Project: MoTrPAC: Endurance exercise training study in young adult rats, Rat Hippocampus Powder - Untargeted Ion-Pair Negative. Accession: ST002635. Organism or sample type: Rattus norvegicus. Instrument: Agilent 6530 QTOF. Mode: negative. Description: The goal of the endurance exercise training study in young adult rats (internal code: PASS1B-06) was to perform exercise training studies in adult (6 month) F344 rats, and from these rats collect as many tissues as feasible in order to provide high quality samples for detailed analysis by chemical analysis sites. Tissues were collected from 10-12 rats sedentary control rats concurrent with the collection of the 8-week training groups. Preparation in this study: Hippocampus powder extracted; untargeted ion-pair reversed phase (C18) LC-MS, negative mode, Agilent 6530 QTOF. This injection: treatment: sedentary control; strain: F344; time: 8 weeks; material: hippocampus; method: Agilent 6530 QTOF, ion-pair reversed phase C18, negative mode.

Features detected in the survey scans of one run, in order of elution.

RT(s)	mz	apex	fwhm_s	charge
898	925.097	1.7e3	7	-
898	1128.503	1.6e3	4	-
898	598.263	1.6e3	6	-
898	507.315	1.4e3	8	-
898	1074.237	1.4e3	5	1
898	953.421	1.4e3	11	1
898	468.994	1.4e3	12	-
898	1172.563	1.2e3	4	-
898	664.238	1.2e3	11	-
898	1095.040	1.2e3	11	-
898	1001.489	1.1e3	4	-
898	811.539	1.1e3	8	-
898	1180.008	1.0e3	5	-
898	513.954	9.5e2	6	-
899	775.218	4.4e3	5	1
899	670.182	4.3e3	6	1
899	945.160	4.2e3	5	1
899	755.154	3.3e3	6	1
899	130.935	2.9e3	12	-
899	1148.566	2.7e3	4	1
899	1043.531	2.7e3	4	-
899	1010.066	1.8e3	11	-
899	741.188	1.7e3	4	-
899	647.268	1.3e3	8	-
899	475.293	1.1e3	8	-
899	528.435	1.1e3	8	-
899	1038.395	9.8e2	6	1
899	869.493	9.6e2	6	-
899	588.294	9.6e2	7	-
900	684.298	4.4e3	5	1
900	656.218	3.7e3	5	1
900	1030.131	2.7e3	5	-
900	741.752	2.6e3	12	-
900	570.246	2.5e3	5	-
900	769.268	1.9e3	4	-
900	528.269	1.6e3	8	-
900	854.437	1.0e3	11	-
903	337.205	3.1e3	5	-
903	589.389	2.9e3	5	-
903	470.262	2.7e3	5	1
903	389.308	2.6e3	5	-
903	582.323	2.5e3	4	-
903	764.088	2.3e3	5	-
903	297.153	2.1e3	5	-
903	679.306	1.9e3	5	-
903	727.643	1.6e3	5	-
903	502.287	1.5e3	3	-
903	595.272	1.4e3	5	-
903	776.280	1.3e3	4	-
903	666.298	1.2e3	5	-
903	1019.154	1.1e3	13	-
903	861.256	1.1e3	5	-
903	396.147	9.9e2	5	-
903	568.349	9.3e2	5	-
904	741.807	3.4e3	5	-
904	604.405	2.8e3	5	-
904	509.155	2.6e3	5	-
904	327.195	2.4e3	5	-
904	594.133	2.3e3	5	-
904	494.334	1.9e3	5	-
904	767.258	1.8e3	4	1
904	852.235	1.7e3	4	-
904	565.275	1.6e3	5	-
904	934.042	1.4e3	5	-
904	1104.002	1.4e3	5	-
904	491.319	1.3e3	8	-
904	671.353	1.2e3	5	1
904	823.615	1.2e3	5	1
904	937.212	1.1e3	5	-
904	651.078	1.1e3	5	-
904	1188.975	1.1e3	5	-
904	961.486	1.0e3	5	1
904	823.185	9.8e2	5	-
905	682.283	4.4e3	5	1
905	342.265	2.8e3	4	-
905	996.741	2.7e3	5	-
905	1166.696	2.4e3	5	-
905	307.194	2.3e3	5	-
905	1081.717	2.2e3	5	-
905	653.228	1.8e3	5	-
905	975.497	1.7e3	4	-
905	495.299	1.5e3	21	-
905	231.943	1.4e3	5	-
905	526.460	1.3e3	5	-
905	822.612	1.3e3	5	-
905	316.920	1.2e3	5	-
905	708.405	9.7e2	5	-
906	571.854	3.1e3	5	-
906	826.786	2.9e3	5	-
906	526.292	2.9e3	5	1
906	911.764	2.9e3	5	-
906	679.110	2.3e3	5	1
906	647.322	2.0e3	6	-
906	667.624	1.9e3	5	-
906	143.992	1.6e3	5	-
906	727.376	1.5e3	5	-
906	711.382	1.4e3	4	-
906	475.330	1.3e3	6	-
906	955.973	1.2e3	5	-
906	681.301	1.0e3	4	-
